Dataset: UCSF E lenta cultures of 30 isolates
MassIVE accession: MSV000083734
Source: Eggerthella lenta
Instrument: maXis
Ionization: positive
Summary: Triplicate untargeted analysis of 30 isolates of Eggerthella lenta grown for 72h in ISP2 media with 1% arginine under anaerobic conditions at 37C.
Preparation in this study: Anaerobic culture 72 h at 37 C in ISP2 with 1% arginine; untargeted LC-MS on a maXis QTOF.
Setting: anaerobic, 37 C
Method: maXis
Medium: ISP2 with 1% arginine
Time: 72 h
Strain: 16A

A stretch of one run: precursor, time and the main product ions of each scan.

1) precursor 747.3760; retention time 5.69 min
|mass|intensity|
|-----|-----|
|747.3791|10000|
|518.2876|873|
|211.0782|696|
|569.2986|632|
|520.2966|607|
|489.2892|562|
|715.3572|538|
|743.4570|503|
|535.2919|488|
|691.3060|483|
|253.1259|395|
|195.0903|385|
|139.0194|380|
|537.3062|370|
|339.1462|365|
|355.1726|365|
|153.0392|340|
|744.4362|326|
|167.0526|321|
|536.2937|316|
|462.2202|311|
|463.2213|311|
|281.0936|306|
|309.1814|296|
|310.0322|291|
|354.1629|291|
|568.2817|286|
|181.0860|281|
|371.1645|281|
|461.2179|281|
|583.2680|281|
|137.0601|271|
|181.0645|271|
|325.1331|271|
|341.1312|271|
|419.2115|271|

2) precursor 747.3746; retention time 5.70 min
|mass|intensity|
|-----|-----|
|747.3753|10000|
|197.0775|850|
|153.0378|573|
|267.1284|521|
|517.2758|488|
|518.2878|448|
|568.2980|435|
|181.0759|409|
|385.1694|409|
|534.2778|396|
|179.0506|363|
|569.3007|363|
|369.1400|349|
|261.1042|343|
|265.1238|343|
|357.1583|336|
|450.9332|330|
|354.1607|316|
|389.0324|310|
|281.1507|303|
|584.2497|297|
|262.9920|290|
|178.1404|284|
|355.1468|284|
|350.0842|277|
|365.0779|270|
|455.2353|270|
|489.2811|270|
|537.1292|270|
|543.2836|270|
|161.0324|264|
|211.0807|257|
|263.1230|257|
|367.1651|257|
|445.2059|257|
|540.2090|257|

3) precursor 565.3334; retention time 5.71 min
|mass|intensity|
|-----|-----|
|565.3344|10000|
|397.2581|769|
|184.0689|712|
|398.1814|656|
|340.1597|612|
|563.1924|598|
|136.0795|584|
|324.0219|570|
|490.8235|570|
|562.3759|570|
|277.1015|555|
|194.0820|541|
|305.7161|541|
|109.0666|527|
|361.0319|527|
|293.0113|513|
|400.2012|513|
|105.0388|499|
|164.9706|499|
|465.5039|499|
|498.4919|499|
|299.9261|484|
|303.2134|484|
|374.0778|484|
|111.1174|470|
|312.1553|470|
|363.8010|470|
|197.0788|456|
|210.0783|456|
|263.1595|456|
|309.1389|456|
|563.2631|456|
|89.0592|442|
|107.0883|442|
|295.1579|442|
|211.0976|427|

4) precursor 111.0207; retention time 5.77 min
|mass|intensity|
|-----|-----|
|87.0039|10000|
|97.0076|9346|
|88.0052|7915|
|77.9989|7500|
|96.0127|4583|
|94.0106|3274|
|109.0651|3096|
|107.0134|3035|
|79.0180|2620|
|98.0030|2500|
|82.9960|2262|
|83.9983|2202|
|93.0032|2202|
|87.0193|2084|
|88.0215|1846|
|97.9399|1548|
|109.0195|1310|
|101.8839|833|

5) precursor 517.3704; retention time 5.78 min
|mass|intensity|
|-----|-----|
|517.3726|10000|
|515.2778|371|
|225.0424|356|
|197.0840|284|
|123.0429|273|
|118.0156|248|
|253.1177|242|
|139.0101|237|
|379.0015|237|
|451.4943|232|
|89.0587|227|
|131.0142|227|
|121.0685|217|
|125.0978|211|
|233.1883|206|
|111.0435|201|
|156.1041|201|
|213.1100|201|
|445.2078|191|
|183.0633|186|
|409.1187|186|
|116.0581|181|
|349.1794|181|
|124.0537|175|
|361.1905|175|
|120.9935|170|
|177.0806|170|
|208.0740|170|
|209.0806|170|
|96.0508|165|
|121.0972|165|
|291.1205|165|
|268.1655|160|
|395.4857|160|
|101.0583|155|
|110.9752|155|

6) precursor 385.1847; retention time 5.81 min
|mass|intensity|
|-----|-----|
|225.0450|10000|
|207.0314|7745|
|223.0650|6638|
|191.0003|5465|
|209.0123|3517|
|123.0434|3408|
|149.0452|3164|
|281.0546|2854|
|227.0229|2434|
|299.0598|2413|
|383.1729|1948|
|167.0507|1859|
|278.9666|1836|
|137.0612|1571|
|189.0190|1526|
|255.1179|1526|
|221.1240|1505|
|230.1644|1350|
|181.0852|1261|
|139.0708|1239|
|180.9825|1239|
|291.1901|1129|
|266.9998|1084|
|196.9777|1018|
|121.0607|995|
|111.0831|952|
|177.0575|929|
|113.0544|907|
|93.0676|885|
|131.0720|885|
|222.9343|863|
|177.0832|841|
|135.0416|819|
|197.1179|819|
|214.1002|819|
|251.1286|819|

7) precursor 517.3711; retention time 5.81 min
|mass|intensity|
|-----|-----|
|517.3734|10000|
|515.2441|1692|
|237.1091|1567|
|238.1201|1268|
|125.0224|1194|
|175.0275|1169|
|455.2321|1169|
|235.0922|1144|
|507.8830|1094|
|95.0480|995|
|195.1402|970|
|230.0512|970|
|107.9753|945|
|291.1335|945|
|411.7429|945|
|109.0636|920|
|157.0160|920|
|279.1749|920|
|137.0999|895|
|181.0823|870|
|195.0581|870|
|266.1072|870|
|507.4985|870|
|114.9526|846|
|171.0317|846|
|375.2466|846|
|269.1020|821|
|377.2311|821|
|81.0723|796|
|265.0202|771|
|121.0982|746|
|158.9659|746|
|313.1367|746|
|369.1324|746|
|386.4765|746|
|441.9815|746|

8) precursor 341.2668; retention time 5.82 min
|mass|intensity|
|-----|-----|
|341.2665|10000|
|123.0427|772|
|209.0777|545|
|322.2715|415|
|339.1400|406|
|117.0348|366|
|135.1227|366|
|192.0045|358|
|146.0536|333|
|115.0746|309|
|161.9838|293|
|165.0505|293|
|173.0847|293|
|183.0633|293|
|293.2486|293|
|264.0186|285|
|300.9782|285|
|150.0626|276|
|97.1006|268|
|191.1830|268|
|339.1054|268|
|339.3445|268|
|157.0887|260|
|205.0801|260|
|98.0393|252|
|100.0844|252|
|123.0812|252|
|225.0675|252|
|311.1948|252|
|181.0872|244|
|221.1479|244|
|307.2139|244|
|123.1164|236|
|193.0411|236|
|225.0431|236|
|264.9861|228|

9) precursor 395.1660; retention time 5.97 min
|mass|intensity|
|-----|-----|
|395.1676|10000|
|123.0450|1185|
|393.2031|1071|
|218.0861|1033|
|113.0602|1013|
|393.2272|994|
|179.0404|898|
|253.1454|822|
|221.1939|803|
|83.0847|765|
|165.0292|765|
|267.1228|746|
|98.9195|726|
|135.0794|726|
|187.0337|726|
|372.0901|726|
|163.0693|707|
|211.0834|707|
|225.1046|707|
|249.1096|707|
|283.0487|707|
|378.2944|707|
|393.1248|707|
|91.0551|688|
|169.0553|688|
|191.0261|688|
|332.1885|669|
|164.9516|650|
|229.0220|650|
|376.2144|650|
|166.9765|631|
|206.8956|631|
|225.0668|631|
|296.9321|631|
|121.0642|612|
|168.1461|612|

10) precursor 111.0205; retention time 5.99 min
|mass|intensity|
|-----|-----|
|88.0048|10000|
|97.0086|3960|
|87.0042|3799|
|83.9956|1840|
|89.0032|1801|
|97.0302|1479|
|97.9999|1479|
|101.0091|1240|
|77.9987|1120|

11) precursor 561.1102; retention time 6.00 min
|mass|intensity|
|-----|-----|
|561.1133|10000|
|175.0259|1061|
|247.0616|920|
|559.2879|920|
|298.9245|718|
|137.0558|702|
|80.9466|577|
|203.0619|577|
|379.1776|577|
|178.0737|562|
|298.1050|562|
|265.1350|546|
|161.0275|530|
|279.1182|515|
|357.1574|515|
|182.0864|499|
|234.9903|499|
|558.8055|499|
|558.9318|499|
|115.9631|484|
|165.1289|484|
|178.9990|484|
|375.2508|484|
|403.1945|484|
|267.1208|468|
|237.1209|452|
|351.1734|452|
|311.1125|437|
|98.9738|421|
|263.1598|406|
|278.1079|406|
|311.1567|406|
|375.1302|406|
|139.0080|390|
|163.0729|390|
|277.1763|390|

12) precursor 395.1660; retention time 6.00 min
|mass|intensity|
|-----|-----|
|395.1694|10000|
|143.1166|1351|
|293.1348|1177|
|123.0809|1089|
|185.9725|1089|
|93.0747|1068|
|97.0697|1046|
|225.1132|1046|
|169.0598|1024|
|80.9470|980|
|319.1826|959|
|169.0907|937|
|184.0350|915|
|229.0424|915|
|237.1073|915|
|322.9903|915|
|335.1291|893|
|263.1726|872|
|137.1322|828|
|151.0760|828|
|199.0556|828|
|75.0435|806|
|123.1140|784|
|137.0970|784|
|143.9269|784|
|195.0990|784|
|101.0611|741|
|158.0602|741|
|167.0304|741|
|277.1677|741|
|359.0682|741|
|83.0861|719|
|98.9744|719|
|267.9617|697|
|393.2101|697|
|193.0836|676|

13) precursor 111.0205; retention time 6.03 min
|mass|intensity|
|-----|-----|
|88.0029|10000|
|97.0078|8022|
|87.0033|5142|
|106.0131|2517|
|100.0137|2446|
|78.9982|2338|
|99.0114|1619|
|79.9965|1583|
|89.0004|1547|
|77.0397|1511|
|83.0967|576|
|96.0069|576|
|100.0939|504|
|85.8677|432|

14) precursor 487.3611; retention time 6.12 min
|mass|intensity|
|-----|-----|
|487.3635|10000|
|123.0442|1361|
|149.0978|859|
|212.0873|778|
|346.7328|762|
|167.0353|729|
|181.0884|729|
|119.0862|713|
|178.0946|713|
|141.0915|697|
|179.1013|697|
|133.1058|648|
|157.0211|648|
|359.2547|648|
|169.0150|632|
|342.9748|632|
|156.0652|600|
|284.1395|600|
|471.3472|600|
|99.0446|567|
|101.0588|567|
|115.0760|567|
|171.1140|567|
|297.0947|567|
|75.0049|551|
|221.0299|551|
|376.2904|551|
|383.1899|551|
|485.1237|551|
|208.1063|535|
|263.0864|535|
|485.2744|535|
|309.2043|518|
|445.0586|518|
|138.0615|502|
|275.1765|502|

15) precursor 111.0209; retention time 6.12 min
|mass|intensity|
|-----|-----|
|88.0037|10000|
|87.0034|6099|
|97.0079|4053|
|109.0240|2878|
|100.0167|2462|
|96.0084|2008|
|98.0067|1704|
|77.9980|1553|
|98.9994|1401|
|83.9629|530|

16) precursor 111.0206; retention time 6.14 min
|mass|intensity|
|-----|-----|
|97.0092|10000|
|87.0037|2830|
|88.0057|2830|
|106.0145|2803|
|89.0048|1951|
|91.0531|1731|
|78.0005|1676|
|107.0111|1621|
|88.0240|1538|
|83.9982|1292|
|99.0131|1154|
|104.9500|1154|
|98.0057|1126|
|98.9401|1044|
|108.0153|1044|
|82.9944|989|
|81.0683|934|
|78.9986|879|
|99.9440|577|
|95.9494|302|

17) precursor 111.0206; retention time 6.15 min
|mass|intensity|
|-----|-----|
|88.0042|10000|
|97.0086|5815|
|78.9979|5483|
|87.0040|5098|
|79.9968|4016|
|100.0108|2493|
|98.0039|2244|
|109.0179|2216|
|78.0002|1829|
|98.9625|1635|
|99.0119|1385|
|106.0179|1219|
|82.9950|1136|
|93.0698|1136|
|89.0026|1080|
|83.9958|1053|
|99.9485|1053|
|101.0132|1025|
|81.9399|886|
|79.9828|665|

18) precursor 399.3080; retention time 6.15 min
|mass|intensity|
|-----|-----|
|399.3052|10000|
|85.0655|1171|
|131.0891|1025|
|313.0772|983|
|173.1315|963|
|152.1528|941|
|135.1193|900|
|196.0773|900|
|155.1184|879|
|160.9750|879|
|231.0799|837|
|181.0890|816|
|164.1489|795|
|243.1039|795|
|211.1078|774|
|115.0750|732|
|123.0398|732|
|251.1228|732|
|140.1157|711|
|239.0705|711|
|397.1774|711|
|311.1462|690|
|179.1106|670|
|265.1193|670|
|123.0788|649|
|151.1344|649|
|312.9250|649|
|191.0663|627|
|177.1125|607|
|258.1026|607|
|397.3049|586|
|109.0646|565|
|95.0853|544|
|315.8798|544|
|97.0635|523|
|237.1117|523|

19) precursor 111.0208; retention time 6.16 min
|mass|intensity|
|-----|-----|
|97.0094|10000|
|87.0040|7637|
|88.0040|7329|
|77.9988|1517|
|96.0082|1362|
|100.0127|1310|
|99.0140|1086|
|82.9958|914|
|79.0003|845|
|98.0063|707|
|94.0005|673|
|90.0088|638|
|79.9960|603|
|74.9734|586|
|101.0118|586|
|109.0219|569|
|89.0093|552|
|99.9499|552|
|100.9614|534|
|91.0254|207|
|101.0653|207|

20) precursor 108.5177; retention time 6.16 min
|mass|intensity|
|-----|-----|
|87.0049|10000|
|99.0137|3125|
|77.9986|3047|
|82.9977|1211|
|81.0680|1016|
|104.0967|547|

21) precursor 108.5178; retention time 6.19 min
|mass|intensity|
|-----|-----|
|87.0035|10000|
|98.5125|2423|
|77.0000|1654|
|99.5089|1500|
|81.0706|1115|
|90.5091|1038|
|100.2348|461|

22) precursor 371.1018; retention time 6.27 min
|mass|intensity|
|-----|-----|
|355.0707|10000|
|285.0105|8086|
|267.0006|5112|
|356.0696|3237|
|268.9824|2498|
|299.0606|2015|
|91.0565|1718|
|357.0729|1630|
|250.9691|1604|
|286.0118|1598|
|281.0514|1047|
|287.0110|1003|
|265.0211|950|
|178.9636|884|
|207.0315|784|
|75.0445|777|
|283.0340|765|
|268.0011|749|
|303.0177|737|
|251.9700|727|
|240.9457|702|
|167.0564|668|
|248.9880|636|
|191.0049|617|
|147.0659|567|
|149.0464|564|
|249.9858|551|
|269.9839|526|
|133.0144|523|
|278.9770|498|
|196.9740|489|
|151.0241|439|
|225.0427|401|
|300.0660|379|
|206.9978|376|
|301.0567|363|

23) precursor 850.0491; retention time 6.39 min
|mass|intensity|
|-----|-----|
|808.0016|10000|
|808.9975|2119|
|391.9287|1541|
|676.9916|1124|
|236.9635|963|
|429.2247|883|
|211.0933|867|
|299.2584|867|
|226.9325|835|
|248.9163|835|
|92.0347|818|
|181.0206|770|
|246.9152|770|
|183.0635|739|
|224.1144|739|
|241.2978|739|
|319.9308|739|
|510.8404|739|
|151.1105|722|
|227.9279|722|
|283.1151|706|
|415.1896|706|
|189.0456|674|
|808.0893|674|
|221.0775|658|
|398.9120|626|
|181.0506|610|
|339.9457|610|
|99.0407|594|
|119.0448|594|
|359.9438|594|
|441.2062|594|
|695.9800|594|
|85.0650|578|
|221.1113|578|
|95.0831|562|

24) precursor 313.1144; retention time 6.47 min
|mass|intensity|
|-----|-----|
|299.0624|10000|
|300.0633|2448|
|225.0432|2386|
|281.0524|1910|
|267.0008|1393|
|209.0110|1329|
|283.0324|1257|
|223.0634|1124|
|248.9889|930|
|301.0628|903|
|207.0351|900|
|191.0006|654|
|265.0215|509|
|268.0038|485|
|227.0402|442|
|284.0263|430|
|282.0542|412|
|229.0014|385|
|226.0412|367|
|223.0293|257|
|181.0833|242|
|194.9950|242|
|249.9943|233|
|197.0712|203|
|109.1004|200|
|123.0427|200|
|176.9910|200|
|255.2403|197|
|311.1412|197|
|266.0218|191|
|208.0380|182|
|211.0075|176|
|228.0163|176|
|236.9866|173|
|180.0005|157|
|141.0913|154|

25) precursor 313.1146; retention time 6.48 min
|mass|intensity|
|-----|-----|
|299.0630|10000|
|281.0523|2578|
|300.0622|1990|
|225.0436|1782|
|283.0312|1194|
|301.0601|1099|
|248.9898|1059|
|207.0322|1039|
|267.0007|1038|
|191.0021|1024|
|209.0114|759|
|265.0204|688|
|282.0524|427|
|284.0318|404|
|226.0447|386|
|223.0635|374|
|267.9986|353|
|227.0220|338|
|210.9909|331|
|91.0570|315|
|205.0185|288|
|192.9796|264|
|192.0032|231|
|311.1476|224|
|229.0011|194|
|123.0439|191|
|178.9980|189|
|194.9950|189|
|164.9871|177|
|266.0198|177|
|208.0360|146|
|228.0408|138|
|249.9919|133|
|176.9831|129|
|180.9832|116|
|268.9970|108|

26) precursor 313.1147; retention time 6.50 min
|mass|intensity|
|-----|-----|
|299.0621|10000|
|300.0632|3245|
|281.0512|3101|
|225.0434|1980|
|301.0612|1764|
|283.0338|1276|
|223.0655|1055|
|267.0016|1031|
|207.0333|995|
|209.0117|795|
|191.0028|759|
|282.0536|688|
|265.0201|598|
|248.9906|586|
|249.9920|447|
|205.0189|435|
|210.9922|309|
|285.0260|267|
|181.0836|250|
|284.0358|245|
|302.0598|226|
|268.0045|224|
|311.1832|205|
|266.0182|195|
|91.0566|167|
|226.0400|164|
|189.0223|162|
|297.0837|159|
|229.0022|152|
|239.0871|148|
|203.0001|145|
|243.0483|143|
|164.9861|138|
|194.9974|138|
|210.0110|138|
|178.9984|136|

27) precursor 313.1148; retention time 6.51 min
|mass|intensity|
|-----|-----|
|299.0650|10000|
|223.0656|5439|
|281.0514|4797|
|225.0439|4690|
|207.0309|4089|
|300.0569|2827|
|227.0198|2356|
|205.0166|2249|
|191.0006|2078|
|284.0313|1906|
|283.0283|1820|
|182.0902|1713|
|311.1494|1627|
|265.0264|1542|
|248.9849|1434|
|285.0255|1434|
|181.0850|1349|
|195.0994|1328|
|282.0520|1328|
|197.0807|1242|
|267.0115|1242|
|226.0463|1199|
|237.1147|1006|
|99.0791|985|
|164.9848|942|
|95.0472|921|
|137.0579|921|
|165.1609|900|
|99.0428|856|
|205.1982|856|
|288.1180|856|
|139.1126|835|
|175.9735|835|
|180.0641|835|
|178.0774|814|
|266.9037|814|

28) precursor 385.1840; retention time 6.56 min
|mass|intensity|
|-----|-----|
|225.0432|10000|
|190.9998|6147|
|207.0311|5244|
|209.0109|4307|
|255.1153|3298|
|123.0418|3193|
|179.1058|2568|
|383.1589|2361|
|97.0662|2153|
|266.9965|2118|
|181.0841|1945|
|281.0494|1945|
|197.0797|1841|
|223.0837|1841|
|283.0304|1841|
|285.0275|1805|
|133.0121|1736|
|223.0668|1666|
|123.0875|1632|
|383.2027|1632|
|180.1014|1597|
|193.1951|1528|
|99.0443|1493|
|125.0607|1423|
|151.0173|1423|
|167.0428|1389|
|319.2697|1389|
|177.0915|1320|
|229.0051|1320|
|355.0780|1320|
|299.0652|1284|
|309.2787|1250|
|136.0758|1215|
|145.0428|1215|
|157.0271|1215|
|279.1608|1215|

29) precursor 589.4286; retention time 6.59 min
|mass|intensity|
|-----|-----|
|589.4274|10000|
|211.0919|833|
|587.3694|821|
|432.3432|786|
|179.0713|727|
|175.1160|715|
|329.1892|528|
|87.0797|516|
|225.1084|516|
|116.0804|504|
|269.1308|504|
|153.0494|469|
|209.0626|469|
|191.1044|457|
|401.1774|434|
|219.1735|422|
|386.1936|422|
|199.0543|410|
|235.1320|410|
|429.7408|410|
|587.4244|410|
|123.0445|399|
|181.0131|399|
|183.0663|399|
|255.1270|387|
|295.1893|387|
|399.2004|387|
|195.0972|375|
|519.3289|375|
|241.0639|363|
|260.9850|352|
|372.1187|352|
|586.4832|352|
|191.0698|340|
|243.1255|340|
|251.0859|340|

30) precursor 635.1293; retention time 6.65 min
|mass|intensity|
|-----|-----|
|635.1353|10000|
|633.4705|1726|
|237.1113|1644|
|385.2054|1453|
|200.9934|1398|
|85.0663|1343|
|123.1154|1343|
|137.0986|1315|
|287.0094|1315|
|633.3513|1288|
|355.0723|1260|
|116.0670|1233|
|177.0965|1233|
|137.0529|1205|
|251.1204|1205|
|99.0875|1178|
|329.1634|1178|
|138.0671|1151|
|259.9701|1123|
|419.3021|1096|
|223.0906|1069|
|257.1261|1069|
|399.2187|1069|
|633.4254|1069|
|195.1066|1041|
|309.1508|1041|
|317.1251|1041|
|542.3110|1041|
|221.0283|1014|
|221.1194|1014|
|151.1117|986|
|210.0827|986|
|277.1783|986|
|344.1346|986|
|196.0860|959|
|293.1312|959|

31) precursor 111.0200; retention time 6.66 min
|mass|intensity|
|-----|-----|
|97.0096|10000|
|88.0040|7422|
|89.0048|5107|
|78.9978|3762|
|98.9974|3369|
|98.0059|3027|
|82.9971|2343|
|109.0208|2343|
|106.0126|2079|
|83.9963|1710|
|84.9468|1632|
|105.9905|1263|
|96.0098|1184|
|93.8637|1000|
|79.9965|895|
|77.9987|869|
|88.9353|842|
|102.9457|789|
|97.1044|710|
|98.9631|658|
|98.9469|500|
|95.0472|342|
|87.0015|289|

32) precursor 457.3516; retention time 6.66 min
|mass|intensity|
|-----|-----|
|457.3499|10000|
|123.0421|1478|
|139.0775|1044|
|209.0821|955|
|239.0956|764|
|455.2153|624|
|165.0914|573|
|170.1102|548|
|223.0875|535|
|281.0486|535|
|455.3430|535|
|95.0870|510|
|111.0316|510|
|299.1089|510|
|137.0618|497|
|221.1170|497|
|114.0572|484|
|311.1455|484|
|361.2060|484|
|121.0702|459|
|211.0905|459|
|173.0106|433|
|455.3062|433|
|141.0549|421|
|175.0361|421|
|239.1299|421|
|253.0823|421|
|267.1255|421|
|293.1397|421|
|169.0860|408|
|240.1245|408|
|261.1434|408|
|396.1423|408|
|191.0016|395|
|283.0777|395|
|284.9978|395|

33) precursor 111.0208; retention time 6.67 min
|mass|intensity|
|-----|-----|
|88.0043|10000|
|97.0089|7041|
|89.0005|2769|
|78.9977|2649|
|106.0136|2485|
|98.0011|2142|
|87.0055|1592|
|79.9960|1279|
|83.9967|1116|
|96.0085|1071|
|79.0159|685|
|101.0072|655|
|98.0189|610|
|84.9475|580|
|92.9030|551|
|100.0117|536|
|105.0168|506|
|90.9427|446|
|98.9578|387|
|99.0134|253|

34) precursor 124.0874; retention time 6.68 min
|mass|intensity|
|-----|-----|
|124.0856|10000|
|116.9706|1843|
|115.9624|1604|
|102.9501|1331|
|97.0746|1024|
|79.0522|956|
|113.9651|785|

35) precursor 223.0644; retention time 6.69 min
|mass|intensity|
|-----|-----|
|223.0652|10000|
|207.0330|8721|
|191.0003|5234|
|209.0100|3391|
|118.9991|2345|
|123.0828|1705|
|208.0313|1415|
|111.0855|969|
|150.0632|872|
|192.9985|795|
|210.0149|775|
|167.0499|737|
|139.9226|717|
|160.9527|717|
|197.9722|698|
|135.1238|678|
|137.9628|678|
|147.0279|678|
|113.0569|640|
|149.0440|640|
|180.9688|640|
|93.0736|620|
|200.9721|620|
|132.9807|581|
|164.9829|581|
|205.1368|581|
|148.0864|562|
|196.1170|504|
|81.0272|485|
|151.9638|465|
|189.0236|465|
|182.9632|388|
|178.9652|349|
|155.9738|310|

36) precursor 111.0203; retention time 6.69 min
|mass|intensity|
|-----|-----|
|88.0040|10000|
|97.0102|6943|
|78.9997|3174|
|106.0137|2976|
|100.0121|2380|
|77.9974|1964|
|98.0020|1528|
|87.0017|1488|
|91.0064|1389|
|79.9937|1290|
|89.0024|1230|
|78.0420|873|
|92.9994|793|
|98.9960|793|
|83.9971|774|
|80.9949|635|
|96.0434|595|
|90.0240|218|

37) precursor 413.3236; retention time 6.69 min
|mass|intensity|
|-----|-----|
|413.3266|10000|
|411.0935|4148|
|123.1182|3411|
|123.0419|3311|
|113.0577|2107|
|181.0921|1840|
|97.0669|1740|
|348.8611|1705|
|111.0689|1572|
|195.1038|1405|
|139.0760|1371|
|169.0489|1371|
|93.0732|1338|
|173.0486|1305|
|125.0229|1204|
|149.9370|1204|
|120.0537|1171|
|223.0995|1171|
|276.2119|1171|
|295.1507|1171|
|337.1644|1171|
|171.0970|1137|
|309.1640|1137|
|81.0699|1104|
|163.1524|1104|
|176.9816|1104|
|410.8841|1104|
|333.2350|1070|
|115.0699|1037|
|203.0813|1003|
|235.0959|1003|
|109.1027|970|
|197.0789|970|
|232.0953|970|
|236.1374|970|
|396.3319|970|

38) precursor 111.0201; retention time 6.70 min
|mass|intensity|
|-----|-----|
|88.0044|10000|
|97.0098|9365|
|78.9989|3928|
|89.0011|3293|
|109.0191|2239|
|107.0125|2169|
|100.0103|2028|
|106.0137|2017|
|87.0036|1981|
|98.0035|1946|
|77.9992|1523|
|96.0103|1500|
|82.9967|1360|
|79.0176|1055|
|79.9961|950|
|93.0012|867|
|83.9985|516|
|101.0304|492|
|98.9982|469|
|99.0189|469|
|91.0062|446|
|92.8897|422|
|98.9632|410|
|101.0096|410|
|84.0442|352|
|97.0724|211|

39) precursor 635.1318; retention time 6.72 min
|mass|intensity|
|-----|-----|
|635.1309|10000|
|97.0645|1467|
|229.1295|875|
|633.4515|875|
|633.3459|762|
|393.1638|720|
|124.0472|705|
|83.0187|649|
|271.1151|649|
|445.3286|621|
|330.1809|592|
|238.1183|578|
|347.1864|578|
|157.0161|564|
|349.1868|564|
|391.2041|564|
|261.1859|550|
|507.2299|550|
|108.0900|536|
|283.2584|536|
|510.0101|536|
|131.0675|522|
|170.0203|522|
|170.0621|522|
|374.2097|522|
|427.2348|522|
|173.9799|508|
|195.0414|508|
|339.1463|508|
|572.3640|494|
|80.0215|479|
|329.1552|479|
|409.0370|479|
|487.0161|479|
|512.8358|479|
|118.0837|465|

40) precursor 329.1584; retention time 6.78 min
|mass|intensity|
|-----|-----|
|329.1555|10000|
|123.0430|3474|
|255.1297|2856|
|197.0804|2008|
|152.0407|1776|
|271.1866|1660|
|91.0543|1467|
|156.9110|1467|
|166.0547|1428|
|181.0988|1428|
|139.0743|1390|
|97.0620|1274|
|155.0950|1274|
|195.0966|1274|
|327.1379|1235|
|138.0650|1120|
|175.0833|1120|
|183.0574|1120|
|159.1765|1081|
|208.1018|1081|
|221.1219|1081|
|99.0793|1042|
|137.0947|1042|
|269.2433|1042|
|152.1607|1004|
|207.1270|1004|
|223.0708|965|
|143.9685|927|
|165.0508|888|
|275.1686|850|
|200.0817|734|
|82.9459|695|
|327.1766|695|
|169.0023|656|
|184.0620|425|
